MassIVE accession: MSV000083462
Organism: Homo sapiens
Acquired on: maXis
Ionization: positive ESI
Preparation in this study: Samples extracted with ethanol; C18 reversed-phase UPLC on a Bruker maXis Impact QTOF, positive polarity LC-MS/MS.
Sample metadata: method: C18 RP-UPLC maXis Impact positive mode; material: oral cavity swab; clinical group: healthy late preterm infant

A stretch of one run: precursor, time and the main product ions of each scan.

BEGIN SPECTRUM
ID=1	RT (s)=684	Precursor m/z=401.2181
[399.311, 100]
[115.965, 25]
[133.974, 24]
[117.961, 16]
[352.678, 9]
[147.116, 9]
[119.956, 8]
[248.071, 7]
[353.189, 7]
[399.262, 7]
[191.143, 6]
[135.972, 6]
[116.974, 5]
[399.215, 5]
END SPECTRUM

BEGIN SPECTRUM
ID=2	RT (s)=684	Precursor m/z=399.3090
[399.309, 100]
[115.965, 18]
[133.974, 10]
[116.973, 10]
[352.687, 9]
[328.043, 6]
[117.960, 6]
[353.183, 5]
[149.988, 5]
[147.120, 5]
END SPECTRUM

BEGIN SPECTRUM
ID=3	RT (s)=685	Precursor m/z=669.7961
[667.794, 100]
[667.459, 94]
[668.128, 56]
END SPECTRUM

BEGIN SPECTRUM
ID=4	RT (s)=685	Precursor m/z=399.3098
[399.309, 100]
[115.965, 24]
[116.972, 13]
[117.961, 6]
[133.972, 5]
[331.955, 5]
[92.949, 5]
[397.302, 5]
END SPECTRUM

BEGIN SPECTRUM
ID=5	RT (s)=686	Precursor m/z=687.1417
[687.143, 100]
[685.438, 43]
[467.314, 13]
[389.249, 12]
[563.379, 10]
[409.268, 9]
[447.296, 9]
[505.333, 8]
[438.289, 7]
[496.335, 7]
[679.462, 7]
[667.460, 6]
[117.090, 6]
[157.124, 6]
[621.421, 5]
[233.173, 5]
[525.351, 5]
[175.133, 5]
[667.801, 4]
[115.966, 4]
[351.224, 4]
[186.126, 4]
[525.857, 4]
[390.256, 4]
[380.250, 4]
[445.278, 3]
[496.835, 3]
[203.091, 3]
END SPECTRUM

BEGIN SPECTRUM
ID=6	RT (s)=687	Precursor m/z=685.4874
[389.253, 100]
[447.296, 90]
[679.462, 90]
[175.133, 77]
[117.091, 72]
[467.309, 72]
[409.270, 68]
[563.384, 64]
[496.338, 63]
[621.420, 63]
[380.247, 55]
[467.814, 51]
[505.338, 49]
[186.125, 48]
[438.295, 40]
[233.177, 40]
[525.354, 38]
[622.425, 36]
[351.230, 35]
[313.200, 35]
[680.472, 34]
[115.074, 32]
[157.105, 32]
[554.372, 31]
[157.121, 30]
[445.275, 26]
[273.187, 25]
[371.237, 25]
END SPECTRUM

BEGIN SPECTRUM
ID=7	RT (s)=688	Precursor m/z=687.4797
[687.475, 100]
[685.437, 21]
[438.289, 14]
[447.291, 12]
[679.471, 11]
[467.314, 11]
[409.269, 11]
[621.419, 9]
[563.377, 8]
[380.248, 8]
[389.258, 8]
[496.840, 8]
[117.093, 8]
[505.341, 7]
[496.335, 6]
[525.355, 6]
[175.131, 5]
[680.472, 5]
[186.124, 5]
[429.285, 5]
[467.811, 5]
[371.247, 4]
[583.402, 4]
[525.856, 4]
[445.277, 4]
[157.124, 4]
[215.154, 4]
[115.077, 4]
END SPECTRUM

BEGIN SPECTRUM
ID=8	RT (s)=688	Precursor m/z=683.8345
[447.295, 100]
[679.463, 82]
[389.252, 81]
[467.312, 81]
[505.338, 78]
[117.092, 78]
[438.291, 76]
[409.269, 74]
[380.246, 73]
[365.138, 70]
[621.414, 70]
[563.381, 70]
[366.141, 62]
[175.135, 57]
[438.795, 56]
[409.776, 53]
[157.103, 49]
[622.431, 47]
[233.176, 44]
[338.109, 43]
[496.334, 40]
[337.109, 36]
[467.814, 36]
[342.224, 35]
[331.205, 34]
[677.453, 34]
[525.356, 33]
[186.126, 32]
END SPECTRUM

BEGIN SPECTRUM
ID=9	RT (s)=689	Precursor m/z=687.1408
[687.141, 100]
[467.314, 7]
[389.252, 7]
[679.462, 7]
[505.334, 6]
[447.293, 6]
[438.287, 6]
[563.377, 6]
[496.333, 5]
[117.091, 5]
[409.268, 5]
[380.249, 5]
[685.439, 4]
[621.424, 4]
[438.790, 4]
[525.354, 4]
[409.775, 3]
[506.341, 3]
[351.225, 3]
[467.814, 3]
[175.134, 3]
[680.465, 3]
[313.201, 3]
[448.298, 3]
[622.420, 3]
[583.398, 3]
[371.245, 2]
[186.126, 2]
END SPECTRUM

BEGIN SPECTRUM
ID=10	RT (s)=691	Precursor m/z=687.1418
[687.142, 100]
[438.292, 7]
[447.296, 6]
[679.466, 6]
[409.270, 6]
[621.422, 5]
[467.311, 5]
[389.253, 5]
[563.378, 5]
[380.248, 5]
[496.332, 5]
[505.337, 4]
[685.442, 3]
[525.351, 3]
[117.092, 3]
[409.770, 3]
[175.134, 3]
[186.125, 3]
[371.245, 3]
[438.793, 3]
[554.375, 2]
[680.460, 2]
[467.812, 2]
[496.837, 2]
[157.104, 2]
[233.175, 2]
[313.200, 2]
[351.230, 2]
END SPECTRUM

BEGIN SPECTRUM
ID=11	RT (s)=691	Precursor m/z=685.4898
[447.296, 100]
[409.270, 93]
[467.312, 92]
[389.254, 72]
[505.333, 72]
[621.421, 72]
[563.382, 70]
[679.460, 65]
[438.290, 65]
[117.092, 62]
[380.247, 54]
[175.134, 54]
[496.332, 47]
[351.225, 42]
[525.353, 38]
[467.813, 38]
[409.771, 33]
[448.300, 33]
[313.198, 33]
[215.147, 31]
[157.104, 29]
[554.376, 27]
[233.176, 27]
[331.209, 26]
[371.240, 24]
[554.870, 24]
[496.833, 24]
[680.464, 24]
END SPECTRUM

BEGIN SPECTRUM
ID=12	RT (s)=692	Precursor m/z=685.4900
[447.296, 100]
[679.463, 93]
[438.290, 93]
[467.311, 91]
[505.336, 88]
[389.252, 84]
[409.269, 78]
[621.421, 75]
[380.247, 75]
[117.091, 73]
[563.380, 73]
[496.333, 58]
[525.356, 55]
[554.375, 55]
[438.792, 55]
[175.134, 53]
[186.124, 49]
[467.814, 47]
[409.770, 44]
[351.228, 44]
[313.200, 34]
[496.838, 34]
[99.080, 33]
[680.464, 32]
[233.177, 31]
[448.295, 29]
[371.242, 27]
[157.122, 25]
END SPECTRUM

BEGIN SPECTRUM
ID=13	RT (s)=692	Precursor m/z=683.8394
[447.293, 100]
[505.336, 91]
[679.461, 88]
[438.290, 87]
[467.311, 79]
[621.425, 75]
[117.091, 69]
[389.254, 68]
[380.249, 68]
[563.380, 67]
[409.270, 62]
[496.329, 58]
[233.175, 49]
[525.354, 47]
[438.792, 45]
[186.125, 44]
[175.134, 44]
[554.378, 40]
[467.814, 38]
[409.772, 37]
[351.230, 35]
[313.199, 33]
[564.383, 32]
[496.835, 32]
[371.242, 31]
[99.082, 30]
[331.211, 30]
[115.076, 29]
END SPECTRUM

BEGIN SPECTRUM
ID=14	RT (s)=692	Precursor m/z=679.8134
[365.137, 100]
[337.105, 51]
[447.293, 37]
[117.091, 28]
[409.271, 28]
[366.141, 25]
[389.252, 23]
[438.292, 20]
[467.314, 19]
[505.339, 19]
[621.419, 19]
[563.382, 18]
[467.810, 17]
[175.135, 17]
[496.333, 16]
[380.248, 14]
[438.793, 11]
[677.459, 11]
[99.081, 10]
[409.768, 10]
[157.104, 10]
[108.086, 9]
[115.076, 8]
[233.174, 8]
[564.383, 8]
[496.835, 8]
[525.854, 7]
[338.110, 7]
END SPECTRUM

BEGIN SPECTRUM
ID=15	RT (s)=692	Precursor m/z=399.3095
[399.309, 100]
[133.976, 10]
[115.964, 10]
[116.972, 9]
[337.111, 5]
[379.315, 5]
[117.962, 4]
[393.971, 4]
END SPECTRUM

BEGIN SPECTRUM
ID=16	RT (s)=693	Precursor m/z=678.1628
[365.138, 100]
[337.104, 38]
[366.141, 27]
[447.296, 24]
[438.289, 21]
[467.313, 19]
[175.131, 19]
[117.091, 18]
[409.270, 18]
[351.228, 15]
[505.340, 15]
[389.252, 14]
[157.121, 13]
[157.105, 12]
[621.426, 11]
[496.833, 11]
[496.335, 10]
[438.794, 10]
[467.810, 10]
[563.382, 9]
[87.046, 8]
[525.351, 8]
[233.176, 7]
[409.774, 7]
[115.078, 6]
[371.245, 6]
[186.125, 6]
[554.379, 6]
END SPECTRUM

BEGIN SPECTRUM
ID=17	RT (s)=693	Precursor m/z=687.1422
[687.142, 100]
[447.295, 6]
[438.290, 6]
[679.466, 6]
[409.268, 5]
[505.336, 5]
[389.254, 5]
[467.311, 5]
[563.379, 5]
[496.334, 5]
[621.421, 4]
[380.247, 4]
[117.092, 4]
[525.355, 3]
[438.790, 3]
[351.225, 2]
[186.125, 2]
[467.812, 2]
[409.772, 2]
[313.201, 2]
[496.833, 2]
[331.211, 2]
[525.858, 2]
[680.472, 2]
[622.424, 2]
[380.749, 2]
[554.378, 2]
[371.243, 2]
END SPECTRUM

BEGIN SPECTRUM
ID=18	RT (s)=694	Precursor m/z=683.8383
[447.294, 100]
[467.313, 83]
[679.464, 82]
[117.092, 79]
[505.337, 70]
[621.420, 67]
[563.378, 67]
[175.134, 66]
[409.269, 65]
[438.291, 63]
[380.247, 60]
[496.332, 59]
[389.251, 56]
[467.813, 40]
[186.125, 40]
[438.790, 39]
[496.835, 38]
[371.241, 35]
[409.769, 33]
[380.751, 32]
[525.353, 32]
[525.857, 31]
[351.226, 31]
[313.199, 31]
[554.374, 29]
[157.105, 28]
[233.173, 26]
[583.399, 25]
END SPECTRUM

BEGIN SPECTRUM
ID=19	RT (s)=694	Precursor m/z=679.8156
[365.137, 100]
[447.299, 53]
[337.107, 46]
[438.289, 35]
[117.092, 33]
[467.311, 30]
[389.253, 29]
[505.335, 27]
[175.132, 23]
[496.332, 23]
[563.378, 22]
[409.267, 21]
[366.143, 21]
[380.249, 19]
[525.351, 17]
[621.418, 17]
[496.836, 16]
[233.177, 16]
[554.377, 15]
[186.126, 14]
[409.772, 14]
[467.809, 13]
[108.088, 13]
[371.242, 12]
[331.212, 12]
[583.400, 11]
[448.299, 11]
[438.794, 11]
END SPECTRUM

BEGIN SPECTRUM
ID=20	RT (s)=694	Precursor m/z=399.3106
[399.310, 100]
[115.965, 15]
[133.973, 11]
[116.971, 7]
[117.959, 5]
END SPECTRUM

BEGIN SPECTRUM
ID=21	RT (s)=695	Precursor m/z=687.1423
[687.143, 100]
[679.463, 6]
[447.294, 6]
[389.253, 5]
[438.290, 5]
[496.333, 5]
[467.312, 5]
[409.269, 5]
[563.379, 4]
[505.336, 4]
[380.249, 4]
[621.421, 4]
[117.091, 3]
[525.356, 3]
[175.133, 3]
[467.812, 3]
[351.226, 3]
[438.791, 2]
[186.124, 2]
[409.771, 2]
[496.833, 2]
[680.467, 2]
[157.105, 2]
[371.243, 2]
[233.175, 2]
[554.374, 2]
[331.211, 2]
[564.380, 2]
END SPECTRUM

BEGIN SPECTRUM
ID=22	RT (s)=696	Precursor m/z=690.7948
[687.475, 100]
[687.142, 75]
[687.810, 67]
[688.145, 21]
[688.481, 8]
[686.809, 7]
END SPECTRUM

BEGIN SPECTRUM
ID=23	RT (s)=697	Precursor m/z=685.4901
[447.294, 100]
[679.462, 93]
[438.292, 81]
[621.421, 72]
[409.270, 71]
[389.252, 70]
[563.379, 67]
[505.336, 66]
[467.311, 66]
[496.332, 62]
[380.248, 58]
[117.092, 56]
[496.832, 44]
[525.354, 43]
[175.133, 42]
[186.125, 37]
[438.793, 36]
[351.225, 34]
[467.811, 33]
[409.771, 32]
[680.467, 30]
[313.199, 30]
[371.245, 29]
[554.375, 27]
[525.858, 26]
[331.210, 25]
[157.123, 25]
[233.177, 24]
END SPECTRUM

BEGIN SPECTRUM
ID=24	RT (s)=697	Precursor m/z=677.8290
[365.137, 100]
[337.106, 59]
[447.292, 40]
[467.311, 35]
[117.092, 33]
[389.251, 33]
[496.336, 32]
[438.290, 30]
[366.141, 24]
[621.420, 23]
[175.133, 21]
[525.352, 21]
[505.338, 21]
[380.246, 21]
[409.267, 20]
[563.379, 20]
[409.770, 19]
[351.228, 18]
[438.792, 18]
[467.815, 17]
[313.199, 15]
[525.856, 14]
[233.177, 14]
[496.833, 13]
[115.075, 13]
[186.126, 11]
[157.105, 11]
[331.209, 11]
END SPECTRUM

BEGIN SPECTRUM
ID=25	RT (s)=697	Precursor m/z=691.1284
[687.476, 100]
[687.811, 74]
[688.145, 34]
[688.482, 12]
[687.142, 11]
[688.818, 5]
END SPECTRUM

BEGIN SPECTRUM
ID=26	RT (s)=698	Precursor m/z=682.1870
[447.296, 100]
[438.289, 97]
[467.311, 95]
[389.253, 86]
[365.137, 86]
[380.248, 82]
[409.268, 78]
[505.336, 77]
[496.331, 74]
[679.463, 71]
[563.378, 68]
[117.092, 67]
[621.420, 61]
[525.353, 51]
[175.133, 47]
[409.771, 45]
[337.107, 45]
[438.793, 45]
[467.815, 42]
[554.373, 42]
[351.226, 39]
[371.242, 33]
[680.469, 31]
[233.176, 30]
[157.105, 30]
[186.126, 30]
[342.221, 30]
[525.857, 29]
END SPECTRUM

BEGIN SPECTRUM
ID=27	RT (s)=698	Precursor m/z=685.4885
[447.294, 100]
[679.462, 94]
[409.268, 90]
[438.290, 89]
[389.251, 80]
[505.336, 80]
[621.420, 76]
[467.309, 75]
[496.332, 67]
[563.378, 67]
[117.092, 62]
[380.247, 61]
[467.814, 52]
[525.352, 50]
[186.125, 47]
[175.133, 37]
[409.771, 36]
[438.790, 36]
[554.374, 36]
[351.227, 32]
[496.835, 31]
[313.200, 31]
[680.467, 28]
[448.298, 28]
[371.242, 27]
[506.341, 27]
[157.122, 26]
[233.175, 25]
END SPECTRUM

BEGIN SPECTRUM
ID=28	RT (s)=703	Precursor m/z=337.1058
[337.106, 100]
[335.182, 12]
[133.977, 6]
END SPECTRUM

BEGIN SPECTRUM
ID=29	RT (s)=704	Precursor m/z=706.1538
[365.137, 100]
[706.155, 87]
[366.140, 23]
[686.810, 19]
[687.140, 17]
[438.794, 11]
[687.479, 10]
[679.468, 10]
[467.312, 9]
[438.291, 9]
[117.090, 9]
[525.355, 8]
[496.330, 8]
[447.298, 7]
[409.772, 7]
[563.389, 6]
[621.427, 6]
[175.135, 6]
[351.225, 5]
[115.075, 5]
[467.820, 5]
[380.248, 5]
[233.176, 4]
[409.267, 4]
[389.251, 4]
[554.375, 4]
[290.162, 4]
END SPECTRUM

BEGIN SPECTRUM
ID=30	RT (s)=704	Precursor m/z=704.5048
[365.139, 100]
[366.142, 23]
[409.268, 13]
[447.295, 11]
[438.294, 10]
[467.309, 9]
[438.796, 9]
[175.134, 8]
[409.772, 8]
[505.332, 8]
[389.255, 8]
[186.123, 7]
[554.380, 7]
[117.091, 7]
[380.244, 7]
[563.374, 7]
[680.471, 6]
[387.243, 6]
[679.465, 6]
[496.328, 6]
[687.156, 6]
[157.123, 6]
[495.321, 6]
[554.883, 6]
[233.180, 5]
[621.424, 5]
[686.812, 5]
[467.809, 5]
END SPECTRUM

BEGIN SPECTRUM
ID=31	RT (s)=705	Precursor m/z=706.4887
[706.490, 100]
[365.137, 68]
[366.142, 18]
[686.808, 12]
[687.139, 10]
[438.292, 7]
[687.478, 6]
[409.270, 6]
[621.416, 6]
[380.248, 5]
[679.455, 5]
[389.258, 5]
[447.293, 5]
[563.373, 4]
[496.338, 4]
[554.874, 4]
[467.308, 4]
[505.336, 4]
[554.374, 4]
[467.816, 4]
[409.775, 3]
[525.355, 3]
[117.094, 3]
[233.171, 3]
[612.415, 3]
[622.426, 3]
END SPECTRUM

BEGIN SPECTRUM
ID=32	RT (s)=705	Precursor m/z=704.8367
[365.136, 100]
[438.289, 16]
[409.267, 15]
[447.295, 14]
[687.145, 14]
[467.318, 14]
[679.461, 13]
[366.138, 13]
[621.426, 11]
[389.251, 11]
[496.325, 11]
[496.835, 10]
[175.132, 10]
[505.337, 10]
[380.245, 9]
[409.771, 9]
[563.381, 9]
[233.173, 9]
[525.359, 9]
[448.303, 8]
[115.077, 8]
[686.807, 8]
[554.380, 8]
[583.898, 7]
[117.094, 7]
[467.810, 7]
[497.341, 6]
[371.236, 6]
END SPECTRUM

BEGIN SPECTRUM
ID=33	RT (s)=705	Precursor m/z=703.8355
[365.137, 100]
[563.376, 21]
[447.291, 21]
[438.290, 18]
[409.272, 18]
[117.092, 17]
[496.329, 16]
[505.342, 16]
[389.255, 15]
[186.123, 15]
[621.422, 14]
[496.841, 14]
[467.311, 13]
[366.144, 12]
[467.813, 12]
[679.464, 12]
[525.849, 12]
[495.324, 10]
[157.103, 9]
[380.247, 9]
[233.175, 9]
[380.751, 9]
[554.373, 9]
[497.336, 9]
[525.354, 9]
[291.220, 9]
[99.082, 8]
[371.248, 8]
END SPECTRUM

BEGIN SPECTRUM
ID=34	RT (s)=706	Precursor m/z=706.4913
[706.487, 100]
[365.136, 40]
[366.139, 8]
[621.417, 6]
[505.337, 6]
[389.251, 6]
[438.288, 5]
[525.356, 5]
[117.092, 5]
[554.369, 5]
[496.335, 4]
[467.814, 4]
[447.288, 4]
[686.804, 4]
[409.266, 4]
[563.377, 4]
[351.230, 4]
[679.465, 3]
[687.140, 3]
[467.309, 3]
[438.788, 3]
[496.838, 3]
[175.132, 3]
[342.216, 3]
[99.082, 3]
[387.240, 3]
[81.031, 2]
[380.248, 2]
END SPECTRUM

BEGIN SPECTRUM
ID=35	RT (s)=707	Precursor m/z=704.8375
[365.136, 100]
[496.336, 31]
[438.290, 24]
[380.251, 24]
[679.464, 23]
[447.295, 22]
[409.267, 22]
[467.314, 20]
[366.141, 20]
[563.376, 18]
[117.091, 18]
[389.256, 18]
[438.794, 17]
[505.340, 15]
[186.125, 15]
[621.417, 15]
[554.365, 11]
[467.819, 11]
[687.138, 10]
[233.179, 10]
[157.104, 10]
[175.130, 10]
[525.353, 10]
[409.769, 9]
[561.364, 9]
[686.807, 9]
[371.244, 8]
[525.852, 8]
END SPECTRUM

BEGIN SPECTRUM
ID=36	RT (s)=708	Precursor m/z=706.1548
[706.154, 100]
[365.136, 20]
[447.291, 8]
[438.290, 7]
[467.310, 6]
[409.263, 6]
[679.462, 6]
[505.335, 5]
[380.246, 5]
[366.141, 5]
[621.419, 5]
[496.330, 4]
[563.380, 4]
[496.836, 4]
[438.791, 4]
[389.254, 4]
[351.226, 4]
[409.770, 3]
[525.354, 3]
[175.131, 3]
[313.201, 3]
[554.876, 3]
[186.124, 3]
[157.122, 3]
[117.093, 2]
[371.241, 2]
[448.299, 2]
[233.173, 2]
END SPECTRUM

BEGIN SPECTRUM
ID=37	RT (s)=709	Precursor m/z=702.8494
[365.138, 100]
[438.294, 97]
[409.270, 94]
[467.312, 85]
[447.293, 81]
[679.460, 73]
[505.336, 71]
[496.330, 71]
[380.248, 61]
[389.251, 60]
[186.125, 52]
[525.352, 52]
[496.833, 50]
[621.419, 49]
[563.376, 45]
[233.175, 42]
[409.769, 41]
[175.132, 40]
[157.121, 39]
[467.810, 39]
[117.093, 37]
[342.222, 36]
[371.237, 34]
[448.297, 34]
[438.787, 33]
[313.198, 32]
[331.212, 31]
[554.369, 30]
END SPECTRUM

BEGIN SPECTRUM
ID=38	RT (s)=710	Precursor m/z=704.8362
[365.137, 100]
[679.462, 34]
[496.334, 34]
[409.268, 33]
[467.312, 32]
[438.289, 31]
[505.335, 29]
[447.296, 29]
[525.350, 28]
[563.376, 26]
[389.253, 25]
[621.421, 25]
[117.092, 23]
[380.247, 23]
[175.132, 21]
[467.813, 19]
[409.772, 17]
[583.395, 16]
[496.833, 15]
[438.792, 15]
[525.852, 15]
[186.123, 15]
[331.210, 14]
[313.198, 14]
[366.142, 13]
[233.174, 12]
[564.385, 12]
[680.464, 12]
END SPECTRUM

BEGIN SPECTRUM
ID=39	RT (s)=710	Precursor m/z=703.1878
[365.137, 100]
[409.269, 91]
[438.287, 88]
[467.312, 86]
[447.292, 79]
[679.463, 76]
[505.337, 72]
[621.424, 63]
[496.331, 62]
[117.092, 60]
[389.253, 56]
[563.378, 54]
[438.797, 49]
[380.249, 46]
[467.812, 45]
[496.832, 42]
[175.133, 41]
[525.857, 38]
[525.352, 38]
[186.124, 36]
[99.081, 31]
[313.200, 30]
[680.462, 28]
[554.373, 27]
[233.174, 27]
[583.395, 27]
[371.238, 26]
[612.922, 23]
END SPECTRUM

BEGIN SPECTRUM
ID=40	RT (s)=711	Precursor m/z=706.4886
[706.489, 100]
[365.137, 11]
[467.310, 6]
[438.289, 6]
[409.269, 6]
[447.292, 5]
[679.464, 5]
[496.331, 5]
[380.247, 4]
[505.336, 4]
[389.251, 4]
[117.092, 4]
[525.355, 3]
[563.379, 3]
[409.769, 3]
[621.423, 3]
[467.820, 3]
[438.790, 3]
[366.140, 2]
[313.200, 2]
[186.125, 2]
[554.379, 2]
[157.121, 2]
[351.223, 2]
[157.103, 2]
[371.242, 2]
[175.133, 2]
[525.849, 2]
END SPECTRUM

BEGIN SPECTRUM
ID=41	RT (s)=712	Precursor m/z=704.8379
[365.136, 100]
[438.290, 60]
[447.293, 59]
[389.252, 57]
[621.419, 57]
[679.460, 57]
[467.309, 57]
[496.328, 56]
[117.092, 47]
[563.381, 46]
[409.268, 44]
[186.124, 43]
[505.335, 42]
[380.246, 41]
[438.791, 41]
[525.353, 40]
[554.374, 36]
[233.175, 35]
[351.225, 33]
[467.816, 29]
[175.133, 27]
[409.773, 25]
[371.241, 24]
[496.832, 24]
[157.103, 23]
[400.267, 22]
[157.124, 22]
[525.855, 22]
END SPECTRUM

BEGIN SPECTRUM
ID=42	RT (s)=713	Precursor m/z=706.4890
[706.489, 100]
[365.137, 7]
[447.294, 5]
[679.462, 5]
[496.332, 4]
[409.268, 4]
[621.417, 4]
[438.289, 4]
[467.314, 4]
[389.251, 4]
[563.380, 4]
[505.335, 3]
[117.092, 3]
[380.247, 3]
[525.353, 3]
[438.792, 3]
[554.375, 2]
[467.811, 2]
[175.133, 2]
[380.750, 2]
[496.835, 2]
[409.768, 2]
[186.125, 2]
[680.470, 2]
[525.855, 2]
[351.227, 2]
[313.197, 2]
[366.138, 1]
END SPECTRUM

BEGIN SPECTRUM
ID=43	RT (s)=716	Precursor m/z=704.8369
[447.292, 100]
[409.269, 99]
[438.290, 91]
[365.137, 88]
[621.419, 85]
[467.312, 83]
[679.462, 81]
[389.251, 80]
[505.335, 76]
[496.330, 69]
[380.248, 69]
[117.091, 59]
[563.377, 58]
[525.353, 57]
[467.815, 48]
[438.793, 48]
[409.771, 44]
[175.132, 44]
[157.104, 40]
[496.834, 40]
[186.124, 40]
[554.375, 40]
[525.854, 36]
[583.395, 36]
[351.226, 35]
[233.174, 33]
[380.748, 33]
[680.465, 29]
END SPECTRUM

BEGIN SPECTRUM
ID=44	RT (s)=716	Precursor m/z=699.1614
[438.290, 100]
[447.295, 88]
[389.252, 78]
[380.247, 74]
[467.308, 74]
[409.268, 73]
[505.337, 65]
[496.331, 62]
[117.092, 56]
[563.380, 51]
[621.425, 49]
[175.132, 49]
[679.464, 48]
[525.352, 44]
[351.229, 40]
[438.791, 36]
[409.771, 36]
[233.176, 30]
[186.124, 30]
[313.198, 29]
[371.242, 25]
[554.374, 25]
[525.858, 25]
[467.810, 25]
[506.338, 24]
[496.838, 24]
[439.293, 22]
[351.731, 22]
END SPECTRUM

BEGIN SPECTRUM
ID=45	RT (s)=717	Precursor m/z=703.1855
[438.290, 100]
[467.310, 90]
[679.464, 85]
[409.268, 83]
[505.336, 80]
[389.251, 76]
[447.295, 75]
[496.333, 73]
[525.353, 69]
[380.249, 67]
[621.421, 66]
[117.091, 62]
[563.378, 57]
[438.792, 57]
[175.133, 56]
[467.810, 49]
[525.853, 44]
[365.137, 41]
[496.834, 40]
[186.124, 40]
[409.769, 38]
[233.177, 35]
[313.201, 34]
[554.375, 33]
[157.104, 31]
[371.239, 30]
[583.396, 29]
[680.464, 27]
END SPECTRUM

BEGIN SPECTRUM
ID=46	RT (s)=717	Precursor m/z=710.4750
[706.823, 100]
[707.157, 81]
[707.491, 46]
[365.136, 16]
[706.490, 16]
[707.827, 14]
END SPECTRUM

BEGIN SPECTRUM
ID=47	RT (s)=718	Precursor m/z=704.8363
[438.289, 100]
[679.461, 98]
[496.332, 97]
[467.310, 95]
[409.268, 90]
[447.293, 89]
[389.251, 88]
[365.136, 82]
[505.337, 80]
[621.421, 78]
[563.376, 69]
[380.245, 69]
[117.092, 63]
[525.353, 60]
[496.834, 53]
[186.125, 51]
[467.814, 49]
[554.376, 48]
[351.225, 47]
[409.772, 43]
[438.791, 41]
[175.133, 39]
[525.856, 36]
[622.426, 33]
[233.174, 32]
[680.468, 31]
[157.103, 30]
[313.199, 30]
END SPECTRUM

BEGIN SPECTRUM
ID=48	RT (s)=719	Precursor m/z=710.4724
[706.823, 100]
[707.157, 72]
[707.493, 41]
[707.825, 13]
[706.488, 13]
[365.137, 11]
END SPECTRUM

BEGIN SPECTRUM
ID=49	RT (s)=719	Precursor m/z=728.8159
[706.485, 100]
[706.152, 94]
[706.823, 91]
[707.155, 41]
[725.494, 28]
[725.830, 27]
[725.162, 18]
[707.494, 14]
[685.430, 10]
[726.169, 9]
[707.824, 7]
[203.089, 7]
[686.433, 6]
[726.504, 5]
END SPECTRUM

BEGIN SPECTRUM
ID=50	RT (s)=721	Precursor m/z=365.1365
[365.137, 100]
[243.104, 6]
END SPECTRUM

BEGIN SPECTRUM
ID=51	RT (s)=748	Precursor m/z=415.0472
[149.060, 100]
[283.025, 36]
[105.034, 30]
[238.999, 18]
[150.064, 11]
[265.014, 9]
[150.984, 8]
[212.984, 7]
[195.004, 6]
[413.326, 5]
END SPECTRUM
